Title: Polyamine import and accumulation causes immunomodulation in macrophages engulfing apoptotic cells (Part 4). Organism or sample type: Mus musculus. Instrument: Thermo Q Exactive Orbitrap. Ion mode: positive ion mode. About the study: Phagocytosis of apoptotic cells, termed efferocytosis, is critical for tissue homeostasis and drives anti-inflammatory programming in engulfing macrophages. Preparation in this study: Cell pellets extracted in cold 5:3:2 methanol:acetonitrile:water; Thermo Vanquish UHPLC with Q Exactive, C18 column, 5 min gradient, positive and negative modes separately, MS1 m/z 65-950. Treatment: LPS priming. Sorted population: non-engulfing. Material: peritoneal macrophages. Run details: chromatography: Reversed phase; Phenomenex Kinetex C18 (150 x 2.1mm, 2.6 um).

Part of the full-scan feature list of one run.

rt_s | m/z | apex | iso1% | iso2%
226 | 313.320 | 5.5e5 | - | -
226 | 352.896 | 4.4e5 | - | -
226 | 88.068 | 1.4e6 | - | -
226 | 87.092 | 1.1e6 | - | -
226 | 217.104 | 1.0e6 | - | -
226 | 85.077 | 9.8e5 | - | -
226 | 73.077 | 9.6e5 | - | -
226 | 125.071 | 7.2e5 | - | -
226 | 65.020 | 7.0e5 | - | -
226 | 162.907 | 6.4e5 | - | -
226 | 116.082 | 6.3e5 | - | -
226 | 332.330 | 6.1e5 | - | -
226 | 222.954 | 5.7e5 | - | -
226 | 87.056 | 5.4e5 | - | -
226 | 102.067 | 5.3e5 | - | -
226 | 249.915 | 5.1e5 | - | -
226 | 354.931 | 4.7e5 | - | -
226 | 443.232 | 4.4e5 | - | -
226 | 136.062 | 3.9e5 | - | -
226 | 134.071 | 3.2e5 | - | -
226 | 106.040 | 3.0e5 | - | -
227 | 122.096 | 1.4e6 | - | -
227 | 166.108 | 1.3e6 | - | -
227 | 148.087 | 1.3e6 | - | -
227 | 127.087 | 1.3e6 | - | -
227 | 136.087 | 1.2e6 | - | -
227 | 115.087 | 1.2e6 | - | -
227 | 129.102 | 1.1e6 | - | -
227 | 113.108 | 7.8e5 | - | -
227 | 99.092 | 7.4e5 | - | -
227 | 151.098 | 6.8e5 | - | -
227 | 95.061 | 6.7e5 | - | -
227 | 88.113 | 6.5e5 | - | -
227 | 163.098 | 6.3e5 | - | -
227 | 234.040 | 6.0e5 | - | -
227 | 178.122 | 4.6e5 | - | -
227 | 154.097 | 4.1e5 | - | -
227 | 151.086 | 3.9e5 | - | -
227 | 180.113 | 3.9e5 | - | -
227 | 122.072 | 3.6e5 | - | -
227 | 128.118 | 3.4e5 | - | -
227 | 194.128 | 3.4e5 | - | -
227 | 192.138 | 3.3e5 | - | -
227 | 84.056 | 2.9e5 | - | -
227 | 125.972 | 1.3e6 | - | -
227 | 190.489 | 1.3e6 | - | -
227 | 152.118 | 1.2e6 | - | -
227 | 99.969 | 9.8e5 | - | -
227 | 164.118 | 8.3e5 | - | -
227 | 103.956 | 7.6e5 | - | -
227 | 136.112 | 6.8e5 | - | -
227 | 135.091 | 6.6e5 | - | -
227 | 293.999 | 6.3e5 | - | -
227 | 175.098 | 5.8e5 | - | -
227 | 177.113 | 4.9e5 | - | -
227 | 191.487 | 4.8e5 | - | -
227 | 190.133 | 4.5e5 | - | -
227 | 327.932 | 4.2e5 | - | -
227 | 703.573 | 3.1e5 | - | -
227 | 165.991 | 1.5e6 | - | -
227 | 236.459 | 1.5e6 | - | -
227 | 400.763 | 1.4e6 | 46 | -
227 | 325.936 | 1.4e6 | - | -
227 | 117.960 | 1.4e6 | - | -
227 | 114.519 | 1.3e6 | - | -
227 | 92.005 | 1.3e6 | - | -
227 | 157.988 | 1.3e6 | - | -
227 | 194.985 | 1.3e6 | - | -
227 | 219.975 | 1.3e6 | - | -
227 | 176.953 | 1.3e6 | - | -
227 | 230.139 | 1.1e6 | - | -
227 | 189.113 | 1.1e6 | - | -
227 | 154.967 | 1.0e6 | - | -
227 | 90.007 | 9.8e5 | - | -
227 | 187.006 | 9.3e5 | - | -
227 | 177.489 | 9.1e5 | - | -
227 | 211.010 | 8.9e5 | - | -
227 | 286.905 | 8.6e5 | - | -
227 | 107.026 | 7.3e5 | - | -
227 | 137.998 | 7.2e5 | - | -
227 | 326.936 | 6.6e5 | - | -
227 | 149.107 | 6.6e5 | - | -
227 | 100.014 | 6.5e5 | - | -
227 | 153.959 | 6.1e5 | - | -
227 | 178.949 | 6.1e5 | - | -
227 | 223.014 | 6.1e5 | - | -
227 | 192.022 | 5.8e5 | - | -
227 | 151.123 | 5.8e5 | - | -
227 | 147.091 | 5.0e5 | - | -
227 | 159.986 | 4.4e5 | - | -
227 | 326.185 | 3.6e5 | - | -
227 | 522.353 | 3.4e5 | - | -
228 | 84.058 | 1.5e6 | - | -
228 | 196.993 | 1.5e6 | - | -
228 | 94.546 | 1.5e6 | - | -
228 | 168.998 | 1.3e6 | - | -
228 | 199.014 | 1.1e6 | - | -
228 | 94.547 | 1.1e6 | - | -
228 | 190.957 | 1.1e6 | - | -
228 | 130.035 | 1.1e6 | - | -
228 | 129.524 | 1.0e6 | - | -
228 | 164.066 | 9.9e5 | - | -
228 | 320.885 | 9.7e5 | - | -
228 | 131.024 | 9.2e5 | - | -
228 | 289.888 | 8.6e5 | - | -
228 | 195.020 | 8.3e5 | - | -
228 | 73.532 | 8.2e5 | - | -
228 | 191.014 | 8.1e5 | - | -
228 | 130.159 | 7.6e5 | - | -
228 | 126.029 | 7.5e5 | - | -
228 | 179.014 | 7.5e5 | - | -
228 | 87.510 | 7.4e5 | - | -
228 | 150.996 | 6.9e5 | - | -
228 | 117.024 | 6.8e5 | - | -
228 | 113.516 | 6.1e5 | - | -
228 | 193.006 | 1.6e6 | - | -
228 | 271.916 | 1.5e6 | - | -
228 | 119.014 | 1.4e6 | - | -
228 | 193.504 | 1.3e6 | - | -
228 | 113.036 | 1.1e6 | - | -
228 | 224.987 | 1.0e6 | - | -
228 | 91.028 | 1.0e6 | - | -
228 | 171.005 | 1.0e6 | - | -
228 | 124.956 | 1.0e6 | - | -
228 | 108.523 | 9.3e5 | - | -
228 | 193.999 | 7.8e5 | - | -
228 | 327.917 | 6.1e5 | - | -
228 | 106.029 | 5.8e5 | - | -
228 | 207.501 | 4.9e5 | - | -
228 | 131.021 | 1.5e6 | - | -
228 | 313.928 | 1.0e6 | - | -
228 | 108.525 | 8.0e5 | - | -
228 | 116.015 | 7.7e5 | - | -
228 | 202.509 | 7.1e5 | - | -
228 | 67.996 | 5.3e5 | - | -
228 | 83.518 | 4.9e5 | - | -
228 | 524.369 | 4.5e5 | - | -
228 | 242.022 | 4.0e5 | - | -
229 | 84.058 | 1.5e6 | - | -
229 | 129.536 | 1.5e6 | - | -
229 | 119.026 | 1.5e6 | - | -
229 | 183.985 | 1.3e6 | - | -
229 | 137.987 | 1.3e6 | - | -
229 | 222.016 | 1.2e6 | - | -
229 | 234.459 | 9.9e5 | - | -
229 | 326.919 | 9.7e5 | - | -
229 | 128.951 | 9.2e5 | - | -
229 | 154.485 | 8.2e5 | - | -
229 | 399.763 | 8.2e5 | 61 | -
229 | 153.011 | 7.7e5 | - | -
229 | 96.515 | 7.7e5 | - | -
229 | 119.523 | 7.1e5 | - | -
229 | 96.961 | 6.4e5 | - | -
229 | 131.031 | 5.5e5 | - | -
229 | 221.993 | 5.3e5 | - | -
229 | 129.959 | 5.3e5 | - | -
229 | 318.885 | 1.5e6 | - | -
229 | 97.969 | 1.5e6 | - | -
229 | 99.013 | 1.1e6 | - | -
229 | 137.000 | 9.6e5 | - | -
229 | 115.016 | 9.4e5 | - | -
229 | 203.021 | 9.3e5 | - | -
229 | 72.938 | 6.7e5 | - | -
229 | 89.002 | 5.3e5 | - | -
229 | 288.640 | 4.4e5 | - | -
229 | 192.976 | 3.6e5 | - | -
229 | 197.020 | 1.4e6 | - | -
229 | 157.006 | 1.0e6 | - | -
229 | 154.983 | 9.4e5 | - | -
229 | 104.532 | 3.6e5 | - | -
230 | 486.959 | 1.1e6 | - | -
230 | 342.014 | 3.6e5 | - | -
230 | 154.979 | 3.3e5 | - | -
230 | 303.883 | 3.0e5 | - | -
230 | 69.496 | 2.1e5 | - | -
230 | 481.981 | 1.3e6 | - | -
230 | 219.499 | 4.6e5 | - | -
230 | 103.508 | 4.3e5 | - | -
230 | 525.007 | 4.1e5 | - | -
230 | 194.975 | 3.1e5 | - | -
230 | 347.012 | 8.6e5 | - | -
230 | 143.011 | 4.2e5 | - | -
230 | 102.075 | 2.8e5 | - | -
230 | 159.983 | 3.2e5 | - | -
230 | 196.997 | 2.4e5 | - | -
231 | 280.915 | 1.5e6 | - | -
231 | 107.031 | 5.5e5 | - | -
231 | 127.544 | 4.9e5 | - | -
231 | 108.962 | 2.2e5 | - | -
231 | 79.019 | 2.2e5 | - | -
231 | 344.013 | 3.6e5 | - | -
231 | 367.990 | 3.2e5 | - | -
231 | 302.019 | 2.0e5 | - | -
231 | 85.068 | 2.0e5 | - | -
231 | 95.061 | 2.3e5 | - | -
232 | 307.964 | 6.1e5 | - | -
232 | 238.942 | 3.2e5 | - | -
232 | 241.883 | 9.9e5 | - | -
232 | 249.912 | 4.3e5 | - | -
232 | 295.941 | 4.0e5 | - | -
232 | 354.839 | 3.4e5 | - | -
232 | 136.531 | 2.7e5 | - | -
232 | 225.911 | 2.3e5 | - | -
232 | 184.485 | 2.3e5 | - | -
232 | 114.519 | 2.1e5 | - | -
232 | 152.082 | 1.9e5 | - | -
232 | 115.527 | 1.6e5 | - | -
232 | 254.915 | 5.7e5 | - | -
232 | 279.969 | 4.1e5 | - | -
232 | 140.011 | 4.0e5 | - | -
232 | 302.305 | 1.3e5 | - | -
233 | 173.030 | 6.7e5 | - | -
233 | 169.088 | 3.0e5 | - | -
233 | 130.050 | 1.8e5 | - | -
233 | 218.983 | 1.7e5 | - | -
233 | 113.517 | 4.7e5 | - | -
233 | 281.913 | 3.8e5 | - | -
233 | 218.033 | 1.6e5 | - | -
233 | 98.985 | 6.8e5 | - | -
233 | 122.552 | 1.6e5 | - | -
234 | 285.909 | 2.3e5 | - | -
234 | 110.526 | 1.4e5 | - | -
234 | 211.135 | 2.9e5 | - | -
234 | 174.112 | 1.7e5 | - | -
234 | 199.029 | 3.3e5 | - | -
234 | 79.022 | 1.4e5 | - | -
235 | 87.056 | 2.2e5 | - | -
235 | 329.029 | 2.1e5 | - | -
235 | 412.867 | 1.5e5 | - | -
235 | 194.117 | 2.9e5 | - | -
235 | 171.034 | 2.3e5 | - | -
235 | 130.008 | 1.9e5 | - | -
235 | 184.075 | 1.6e5 | - | -
235 | 69.495 | 1.6e5 | - | -
236 | 225.991 | 1.4e5 | - | -
236 | 194.096 | 3.6e5 | - | -
236 | 150.056 | 1.9e5 | - | -
236 | 198.010 | 1.6e5 | - | -
236 | 211.987 | 8.0e5 | - | -
236 | 163.491 | 2.6e5 | - | -
236 | 102.075 | 1.3e5 | - | -
236 | 131.031 | 3.7e5 | - | -
236 | 110.030 | 3.6e5 | - | -
236 | 89.002 | 2.7e5 | - | -
237 | 154.983 | 1.1e6 | - | -
237 | 115.123 | 3.8e5 | - | -
237 | 113.959 | 1.7e5 | - | -
237 | 197.013 | 1.4e5 | - | -
237 | 170.961 | 9.4e5 | - | -
237 | 109.027 | 2.7e5 | - | -
237 | 175.993 | 2.6e5 | - | -
237 | 115.519 | 1.7e5 | - | -
237 | 117.028 | 1.2e6 | - | -
237 | 91.505 | 9.8e5 | - | -
237 | 131.930 | 7.6e5 | - | -
237 | 189.979 | 3.3e5 | - | -
237 | 129.524 | 2.3e5 | - | -
237 | 154.978 | 2.0e5 | - | -
237 | 147.983 | 1.4e5 | - | -
237 | 166.986 | 1.3e5 | - | -
238 | 119.523 | 6.6e5 | - | -
238 | 320.883 | 6.6e5 | - | -
238 | 222.016 | 6.5e5 | - | -
238 | 182.978 | 6.0e5 | - | -
238 | 242.022 | 4.3e5 | - | -
238 | 308.857 | 3.9e5 | - | -
238 | 310.854 | 3.1e5 | - | -
238 | 110.526 | 3.1e5 | - | -
238 | 223.014 | 3.0e5 | - | -
238 | 396.901 | 3.0e5 | - | -
238 | 133.927 | 2.9e5 | - | -
238 | 220.462 | 2.2e5 | - | -
238 | 341.923 | 2.1e5 | - | -
238 | 142.967 | 1.7e5 | - | -
238 | 156.984 | 1.2e5 | - | -
238 | 136.021 | 4.6e5 | - | -
238 | 316.890 | 3.3e5 | - | -
238 | 140.528 | 3.0e5 | - | -
238 | 718.845 | 1.9e5 | - | -
238 | 72.938 | 5.8e5 | - | -
238 | 125.025 | 2.2e5 | - | -
239 | 67.996 | 2.6e5 | - | -
239 | 241.001 | 2.6e5 | - | -
239 | 332.910 | 2.1e5 | - | -
239 | 193.989 | 3.5e5 | - | -
239 | 211.016 | 3.4e5 | - | -
239 | 119.517 | 2.4e5 | - | -
239 | 113.959 | 2.4e5 | - | -
239 | 225.006 | 1.7e5 | - | -
239 | 91.505 | 8.3e5 | - | -
239 | 199.975 | 4.9e5 | - | -
239 | 115.519 | 2.9e5 | - | -
239 | 231.993 | 1.8e5 | - | -
240 | 111.023 | 1.3e6 | - | -
240 | 183.985 | 1.1e6 | - | -
240 | 138.495 | 4.9e5 | - | -
240 | 156.994 | 3.4e5 | - | -
240 | 405.822 | 2.6e5 | - | -
240 | 175.956 | 1.8e5 | - | -
240 | 134.530 | 1.7e5 | - | -
240 | 193.929 | 1.5e5 | - | -
240 | 229.444 | 1.5e5 | - | -
240 | 234.956 | 1.2e6 | - | -
240 | 89.009 | 1.0e6 | - | -
240 | 161.494 | 8.9e5 | - | -
240 | 291.998 | 4.1e5 | - | -
240 | 129.959 | 3.7e5 | - | -
240 | 122.964 | 2.8e5 | - | -
240 | 137.998 | 2.4e5 | - | -
240 | 154.486 | 2.3e5 | - | -
240 | 130.008 | 1.7e5 | - | -
240 | 286.891 | 1.6e5 | - | -
240 | 69.495 | 1.5e5 | - | -
240 | 112.021 | 2.4e5 | - | -
241 | 122.071 | 2.7e5 | - | -
241 | 69.496 | 2.2e5 | - | -
241 | 142.122 | 1.7e5 | - | -
241 | 160.497 | 1.5e5 | - | -
241 | 135.530 | 1.6e6 | - | -
241 | 97.969 | 1.2e6 | - | -
241 | 155.987 | 1.1e6 | - | -
241 | 188.000 | 9.5e5 | - | -
241 | 250.972 | 4.3e5 | - | -
241 | 114.020 | 4.3e5 | - | -
241 | 327.917 | 4.3e5 | - | -
241 | 171.959 | 3.9e5 | - | -
241 | 102.128 | 3.6e5 | - | -
241 | 311.969 | 3.3e5 | - | -
241 | 184.485 | 2.9e5 | - | -
241 | 234.459 | 2.8e5 | - | -
241 | 103.956 | 2.5e5 | - | -
241 | 136.530 | 2.2e5 | - | -
241 | 249.938 | 1.5e5 | - | -
241 | 212.011 | 1.3e6 | - | -
241 | 326.919 | 8.8e5 | - | -
241 | 110.029 | 4.5e5 | - | -
241 | 99.514 | 3.4e5 | - | -
241 | 133.520 | 2.8e5 | - | -
241 | 141.952 | 2.1e5 | - | -
241 | 126.030 | 1.8e5 | - | -
241 | 165.994 | 1.7e5 | - | -
241 | 105.954 | 1.4e5 | - | -
241 | 229.026 | 1.6e5 | - | -
242 | 158.993 | 2.1e5 | - | -
242 | 322.882 | 1.6e5 | - | -
242 | 182.977 | 8.1e5 | - | -
242 | 72.938 | 6.8e5 | - | -
242 | 127.023 | 3.7e5 | - | -
242 | 136.032 | 1.8e5 | - | -
242 | 150.056 | 1.7e5 | - | -
242 | 276.026 | 1.7e5 | - | -
242 | 182.993 | 9.5e5 | - | -
242 | 89.010 | 7.6e5 | - | -
242 | 96.961 | 6.0e5 | - | -
242 | 188.512 | 3.3e5 | - | -
242 | 182.996 | 3.1e5 | - | -
242 | 199.000 | 3.0e5 | - | -
242 | 359.817 | 2.8e5 | - | -
242 | 355.875 | 2.3e5 | - | -
242 | 319.888 | 2.2e5 | - | -
242 | 246.861 | 2.2e5 | - | -
242 | 277.859 | 1.9e5 | - | -
242 | 155.004 | 1.7e5 | - | -
242 | 101.035 | 1.7e5 | - | -
242 | 84.067 | 1.5e5 | - | -
242 | 243.996 | 1.4e5 | - | -
242 | 115.076 | 1.2e5 | - | -
243 | 154.995 | 1.4e6 | - | -
243 | 153.998 | 4.2e5 | - | -
243 | 185.492 | 3.8e5 | - | -
243 | 95.044 | 1.8e5 | - | -
243 | 316.914 | 1.5e5 | - | -
243 | 196.026 | 1.5e5 | - | -
243 | 117.028 | 9.7e5 | - | -
243 | 182.991 | 7.7e5 | - | -
243 | 313.928 | 5.5e5 | - | -
243 | 211.003 | 3.3e5 | - | -
243 | 89.003 | 3.1e5 | - | -
243 | 113.960 | 2.6e5 | - | -
243 | 174.957 | 2.4e5 | - | -
243 | 395.794 | 2.2e5 | - | -
243 | 290.912 | 2.1e5 | - | -
243 | 168.484 | 1.3e6 | - | -
243 | 145.985 | 3.6e5 | - | -
243 | 155.000 | 2.8e5 | - | -
243 | 213.946 | 2.3e5 | - | -
243 | 79.022 | 1.9e5 | - | -
243 | 331.914 | 1.8e5 | - | -
244 | 225.007 | 1.4e5 | - | -
244 | 110.033 | 3.5e5 | - | -
245 | 127.972 | 2.3e5 | - | -
245 | 199.997 | 1.8e5 | - | -
245 | 120.015 | 6.5e5 | - | -
245 | 94.066 | 3.7e5 | - | -
245 | 209.946 | 2.7e5 | - | -
245 | 112.956 | 2.0e5 | - | -
245 | 153.011 | 9.5e5 | - | -
245 | 235.972 | 2.1e5 | - | -
245 | 136.530 | 2.1e5 | - | -
245 | 116.018 | 1.4e5 | - | -
